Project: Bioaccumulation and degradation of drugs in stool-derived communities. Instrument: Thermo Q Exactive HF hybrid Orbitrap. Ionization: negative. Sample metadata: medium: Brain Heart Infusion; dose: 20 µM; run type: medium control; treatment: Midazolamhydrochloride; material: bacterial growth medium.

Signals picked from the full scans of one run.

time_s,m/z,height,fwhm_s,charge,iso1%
132,338.139,5.9e5,2,-,-
132,360.133,5.5e5,2,-,-
132,234.044,4.8e5,3,-,-
132,98.798,4.4e5,2,-,-
132,261.046,4.3e5,2,-,-
132,94.924,3.9e5,5,-,-
132,214.072,3.7e5,6,-,-
132,192.033,3.7e5,2,-,-
132,473.254,3.6e5,2,-,-
132,98.800,3.6e5,2,-,-
132,292.096,3.6e5,2,-,-
132,376.113,3.4e5,2,-,-
132,125.872,3.0e5,2,-,-
132,254.016,3.0e5,2,-,-
132,469.230,3.0e5,2,-,-
132,359.146,2.9e5,3,-,-
132,293.091,2.7e5,3,-,-
132,172.842,2.6e5,2,-,-
132,268.088,2.5e5,2,-,-
132,201.088,2.5e5,3,-,-
132,315.156,2.5e5,2,-,-
132,302.066,2.4e5,3,-,-
132,289.141,2.3e5,5,-,-
132,134.864,2.2e5,3,-,-
132,348.193,2.2e5,3,-,-
132,292.071,2.2e5,1,-,-
132,475.254,2.2e5,2,-,-
132,491.215,2.2e5,2,-,-
132,594.289,2.2e5,3,-,-
132,340.136,2.1e5,1,-,-
132,386.193,2.1e5,3,-,-
132,382.193,2.0e5,2,-,-
132,322.110,2.0e5,2,-,-
132,197.755,2.0e5,2,-,-
132,195.759,1.9e5,2,-,-
132,250.039,1.9e5,2,-,-
132,213.017,1.8e5,4,-,-
132,154.868,1.7e5,4,-,-
132,411.261,1.7e5,4,-,-
132,459.319,1.6e5,2,-,-
132,369.106,1.5e5,4,-,-
132,284.114,1.5e5,3,-,-
132,232.119,1.5e5,3,-,-
132,353.112,1.5e5,4,-,-
132,237.124,1.4e5,2,-,-
132,371.230,1.4e5,4,-,-
132,246.044,1.3e5,5,-,-
132,415.163,1.3e5,3,-,-
133,350.185,1.4e6,5,1,16
133,153.868,1.4e6,5,-,-
133,392.105,1.2e6,3,1,16
133,302.151,1.2e6,2,1,29
133,162.876,1.1e6,3,-,-
133,427.220,1.1e6,2,-,-
133,463.197,1.0e6,2,1,22
133,177.040,1.0e6,3,-,-
133,155.865,1.0e6,5,-,-
133,127.025,9.0e5,2,-,-
133,197.012,7.7e5,5,-,-
133,210.931,7.6e5,2,-,-
133,272.126,6.5e5,2,-,-
133,166.017,6.2e5,2,-,-
133,324.156,5.6e5,5,-,-
133,116.017,5.6e5,2,-,-
133,407.112,5.5e5,2,-,-
133,183.015,5.3e5,3,-,-
133,230.153,5.2e5,3,-,-
133,230.067,5.0e5,3,-,-
133,338.128,4.9e5,2,-,-
133,159.845,4.7e5,4,-,-
133,602.331,4.0e5,2,-,-
133,236.929,3.8e5,2,-,-
133,320.125,3.6e5,2,-,-
133,226.108,3.5e5,2,-,-
133,319.094,3.3e5,4,-,-
133,301.070,3.2e5,3,-,-
133,174.839,3.2e5,3,-,-
133,505.194,3.1e5,6,-,-
133,451.139,2.6e5,2,-,-
133,241.083,2.6e5,2,-,-
133,340.125,2.3e5,2,-,-
133,256.059,2.2e5,3,-,-
133,185.031,2.1e5,3,-,-
133,168.831,2.1e5,4,-,-
133,384.169,1.7e5,3,-,-
133,74.535,1.7e5,3,-,-
133,83.530,1.6e5,3,-,-
133,407.206,1.6e5,3,-,-
133,83.529,1.5e5,3,-,-
133,156.865,1.4e5,4,-,-
133,324.109,1.3e5,3,-,-
133,111.008,1.3e5,4,-,-
133,208.934,1.6e6,2,-,-
133,564.260,1.2e6,3,1,39
133,687.421,9.3e5,3,1,38
133,417.218,7.7e5,3,1,31
133,132.945,6.2e5,3,-,-
133,482.298,4.9e5,2,-,-
133,185.165,4.4e5,3,-,-
133,227.032,4.2e5,3,-,-
133,174.946,4.1e5,3,-,-
133,285.076,3.5e5,2,-,-
133,246.098,3.3e5,9,-,-
133,455.191,3.2e5,2,-,-
133,651.326,3.1e5,3,-,-
133,270.146,2.9e5,3,-,-
133,157.862,2.3e5,5,-,-
133,285.146,2.3e5,3,-,-
133,269.037,2.2e5,3,-,-
133,320.135,1.9e5,2,-,-
133,66.283,1.8e5,3,-,-
133,74.536,1.8e5,3,-,-
133,308.102,1.8e5,3,-,-
133,132.071,1.7e5,1,-,-
133,248.104,1.3e5,3,-,-
134,427.185,1.5e6,5,1,21
134,290.139,7.5e5,2,-,-
134,453.195,7.5e5,3,-,-
134,372.144,5.3e5,2,-,-
134,557.334,5.1e5,2,-,-
134,326.115,4.7e5,2,-,-
134,274.141,3.3e5,3,-,-
134,328.113,2.6e5,2,-,-
134,264.099,2.5e5,3,-,-
134,135.894,2.2e5,5,-,-
134,254.151,2.0e5,3,-,-
134,374.141,1.9e5,3,-,-
134,140.975,5.3e5,3,-,-
134,327.135,4.1e5,3,-,-
134,142.972,3.8e5,3,-,-
134,279.098,3.5e5,3,-,-
134,195.975,3.3e5,2,-,-
134,261.055,3.2e5,3,-,-
134,292.136,2.2e5,2,-,-
134,100.933,2.2e5,5,-,-
134,198.954,1.4e5,2,-,-
135,82.971,1.4e6,3,-,-
135,70.945,6.5e5,3,-,-
135,136.891,6.1e5,4,-,-
135,368.102,5.8e5,3,-,-
135,332.126,5.5e5,3,-,-
135,72.942,4.9e5,4,-,-
135,193.979,3.2e5,2,-,-
135,87.972,3.2e5,3,-,-
135,370.099,2.4e5,5,-,-
135,363.112,2.0e5,2,-,-
135,329.127,1.1e6,3,1,20
135,89.969,2.6e5,3,-,-
135,200.067,8.5e5,3,-,-
135,328.094,8.1e5,2,-,-
135,221.024,7.7e5,2,-,-
135,238.041,6.0e5,3,-,-
135,170.056,5.0e5,3,-,-
135,373.177,4.8e5,2,-,-
135,215.082,3.7e5,2,-,-
135,414.180,1.4e5,2,-,-
136,245.114,1.5e6,2,-,-
136,369.178,1.4e6,2,-,-
136,205.839,1.3e6,2,-,-
136,207.836,1.2e6,2,-,-
136,366.180,1.1e6,2,-,-
136,217.029,1.0e6,2,-,-
136,231.098,9.1e5,3,-,-
136,193.815,8.9e5,1,-,-
136,299.102,8.0e5,2,-,-
136,300.157,7.9e5,2,-,-
136,362.185,7.8e5,2,-,-
136,527.192,7.5e5,2,-,-
136,488.262,6.5e5,2,-,-
136,423.180,5.9e5,2,-,-
136,370.154,5.8e5,3,-,-
136,254.067,5.6e5,2,-,-
136,167.001,5.5e5,2,-,-
136,152.002,5.5e5,2,-,-
136,334.177,5.1e5,3,-,-
136,407.152,5.0e5,2,-,-
136,247.049,5.0e5,2,-,-
136,212.056,5.0e5,2,-,-
136,164.797,4.8e5,1,-,-
136,449.181,4.4e5,2,-,-
136,198.808,4.2e5,1,-,-
136,239.044,4.2e5,2,-,-
136,330.167,4.1e5,2,-,-
136,132.867,4.0e5,6,-,-
136,483.246,3.9e5,5,-,-
136,228.037,3.7e5,4,-,-
136,196.811,3.6e5,2,-,-
136,228.087,3.6e5,2,-,-
136,309.110,3.6e5,2,-,-
136,112.039,3.5e5,2,-,-
136,245.078,3.3e5,2,-,-
136,183.082,3.2e5,5,-,-
136,125.872,3.2e5,2,-,-
136,247.076,3.1e5,2,-,-
136,425.192,2.9e5,3,-,-
136,462.246,2.9e5,3,-,-
136,413.204,2.8e5,7,-,-
136,415.202,2.7e5,3,-,-
136,301.141,2.6e5,2,-,-
136,386.157,2.6e5,2,-,-
136,221.033,2.5e5,2,-,-
136,364.184,2.4e5,1,-,-
136,247.039,2.4e5,2,-,-
136,199.072,2.1e5,4,-,-
136,443.287,2.1e5,2,-,-
136,231.044,2.1e5,4,-,-
136,328.151,2.0e5,5,-,-
136,229.083,2.0e5,3,-,-
136,301.151,1.9e5,2,-,-
136,105.018,1.7e5,5,-,-
136,479.265,1.7e5,4,-,-
136,193.090,1.7e5,3,-,-
136,102.019,1.5e5,3,-,-
136,279.075,1.4e5,2,-,-
136,225.088,1.3e5,4,-,-
136,350.185,1.6e6,2,-,-
136,117.018,1.6e6,6,1,6
136,182.031,1.2e6,5,-,-
136,263.026,9.9e5,1,-,-
136,252.057,9.7e5,2,-,-
136,215.067,6.1e5,2,-,-
136,442.231,5.9e5,2,-,-
136,316.151,5.2e5,2,-,-
136,352.128,4.2e5,1,-,-
136,257.114,3.8e5,2,-,-
136,368.142,3.3e5,2,-,-
136,252.112,2.8e5,2,-,-
136,280.083,1.9e5,8,-,-
136,285.001,1.9e5,2,-,-
136,373.188,1.3e5,2,-,-
137,314.209,1.3e6,2,-,-
137,466.231,7.3e5,2,-,-
137,350.948,6.2e5,2,-,-
137,457.163,4.4e5,2,-,-
137,239.059,3.6e5,2,-,-
137,279.012,1.0e6,2,-,-
137,158.082,6.4e5,26,-,-
137,551.320,5.2e5,4,1,37
137,116.050,4.6e5,2,-,-
137,240.001,3.6e5,2,-,-
137,95.807,3.5e5,2,-,-
137,208.114,3.3e5,2,-,-
137,216.135,3.2e5,2,-,-
137,332.165,2.9e5,2,-,-
137,293.139,2.8e5,2,-,-
137,95.809,2.7e5,2,-,-
137,331.207,2.5e5,2,-,-
137,310.002,2.0e5,2,-,-
138,467.191,1.4e6,2,1,23
138,445.129,1.2e6,2,-,-
138,238.004,8.5e5,2,-,-
138,184.072,8.3e5,4,-,-
138,165.068,6.0e5,2,-,-
138,120.927,5.2e5,3,-,-
138,241.038,4.9e5,2,-,-
138,210.077,4.4e5,2,-,-
138,360.977,4.3e5,2,-,-
138,249.088,4.1e5,2,-,-
138,196.072,3.3e5,4,-,-
138,236.104,3.1e5,2,-,-
138,451.068,3.0e5,2,-,-
138,551.153,1.4e5,2,-,-
138,417.226,1.1e6,2,-,-
138,454.967,4.9e5,2,-,-
138,303.167,3.1e5,2,-,-
138,325.000,2.2e5,2,-,-
138,535.030,2.0e5,2,-,-
138,543.190,2.0e5,2,-,-
138,62.008,2.0e5,2,-,-
138,62.009,1.8e5,2,-,-
138,538.928,1.8e5,2,-,-
138,302.561,1.3e5,4,-,-
138,291.146,1.6e6,2,1,12
138,415.956,1.5e6,2,1,14
138,397.246,7.2e5,5,1,21
138,499.917,6.0e5,2,-,-
138,242.078,4.9e5,2,-,-
138,288.084,3.5e5,3,-,-
138,583.879,3.1e5,2,-,-
138,257.162,2.9e5,2,-,-
138,238.131,2.9e5,2,-,-
138,342.178,2.2e5,3,-,-
138,384.155,2.1e5,4,-,-
138,667.840,2.1e5,2,-,-
138,245.093,1.7e5,2,-,-
138,501.916,1.5e5,2,-,-
139,409.184,5.2e5,3,-,-
139,431.230,4.8e5,3,1,29
139,337.152,4.1e5,2,-,-
139,410.170,3.5e5,3,1,20
139,211.062,2.2e5,2,-,-
139,153.032,2.1e5,2,-,-
139,454.777,2.0e5,3,-,-
139,300.135,1.9e5,3,-,-
139,456.774,1.5e5,3,-,-
139,718.688,1.5e5,2,-,-
139,266.126,1.5e5,2,-,-
139,291.099,1.1e6,3,1,14
139,363.179,9.1e5,3,1,14
139,247.112,8.2e5,2,-,-
139,381.972,7.8e5,2,-,-
139,425.204,6.1e5,2,1,21
139,298.010,6.0e5,2,-,-
139,130.963,4.6e5,2,-,-
139,286.854,4.1e5,5,-,-
139,465.933,3.9e5,2,-,-
139,214.919,3.2e5,3,-,-
139,633.856,2.9e5,2,-,-
139,716.690,2.8e5,2,-,-
139,345.086,2.3e5,2,-,-
139,288.851,2.1e5,4,-,-
139,372.813,1.9e5,3,-,-
139,375.060,1.8e5,2,-,-
139,635.855,1.7e5,2,-,-
139,494.131,1.3e5,2,-,-
140,464.805,1.5e6,2,1,8
140,261.124,1.3e6,2,1,14
140,548.767,1.1e6,2,1,8
140,299.138,7.7e5,2,-,-
140,128.933,4.8e5,3,-,-
140,632.729,4.2e5,2,-,-
140,549.895,3.3e5,2,-,-
140,634.727,2.6e5,2,-,-
140,439.220,2.2e5,3,-,-
140,131.084,2.0e5,3,-,-
140,279.084,1.6e5,2,-,-
140,383.970,1.5e5,2,-,-
140,800.652,1.5e5,2,-,-
140,717.818,1.5e5,2,-,-
140,522.294,1.4e5,2,-,-
140,538.738,1.4e5,3,-,-
140,197.066,8.7e5,4,-,-
140,243.062,6.3e5,3,-,-
140,128.987,5.0e5,5,-,-
140,200.067,4.9e5,3,-,-
140,370.815,3.1e5,4,-,-
140,224.115,3.1e5,2,-,-
140,170.056,2.8e5,3,-,-
140,176.092,2.4e5,3,-,-
140,211.082,1.9e5,4,-,-
140,332.165,4.6e5,3,1,14
140,429.218,4.1e5,5,1,18
140,196.947,2.6e5,4,-,-
140,468.148,2.3e5,3,-,-
140,389.194,1.8e5,4,-,-
140,282.156,1.5e5,3,-,-
141,318.157,1.1e6,2,-,-
141,311.102,1.1e6,3,1,14
141,310.151,7.0e5,3,1,17
141,364.163,4.2e5,2,-,-
141,395.063,2.2e5,3,-,-
141,141.066,1.4e5,2,-,-
141,333.178,5.1e5,2,-,-
141,287.173,5.0e5,2,-,-
141,237.099,3.3e5,2,-,-
141,233.154,1.4e5,15,-,-
142,293.151,6.7e5,4,-,-
142,210.124,5.4e5,2,-,-
142,428.251,1.3e5,2,-,-
142,344.219,1.5e6,4,1,20
142,357.215,5.8e5,3,1,20
142,185.045,4.2e5,2,-,-
142,362.175,3.3e5,2,-,-
142,231.098,2.3e5,3,-,-
142,228.137,1.8e5,3,-,-
142,263.117,1.7e5,2,-,-
142,260.071,1.5e5,3,-,-
142,359.979,1.5e5,3,-,-
142,172.097,1.4e5,20,-,-
142,323.149,1.4e5,2,-,-
142,183.041,1.4e5,3,-,-
142,612.337,1.3e5,1,-,-
143,113.024,1.2e6,4,-,-
143,527.247,1.2e6,2,1,23
143,265.989,9.2e5,2,-,-
143,229.083,6.7e5,3,-,-
143,361.107,6.6e5,2,-,-
143,101.024,6.5e5,3,-,-
143,210.088,6.1e5,2,-,-
143,360.131,6.0e5,2,-,-
143,480.257,5.8e5,2,1,21
143,364.188,5.2e5,3,1,18
143,406.104,5.1e5,2,1,16
143,448.230,5.1e5,2,1,17
143,201.088,5.1e5,2,-,-
143,348.160,4.7e5,3,1,15
143,336.170,4.7e5,2,-,-
143,401.241,4.6e5,2,-,-
143,61.987,4.3e5,2,-,-
143,377.193,4.1e5,2,-,-
143,491.194,3.8e5,5,-,-
143,537.305,3.6e5,2,1,21
143,360.099,3.3e5,2,-,-
143,284.071,3.3e5,2,-,-
143,334.177,3.2e5,2,-,-
143,267.986,3.1e5,2,-,-
143,272.125,2.9e5,2,-,-
143,389.182,2.9e5,2,-,-
143,172.061,2.8e5,2,-,-
143,194.012,2.6e5,2,-,-
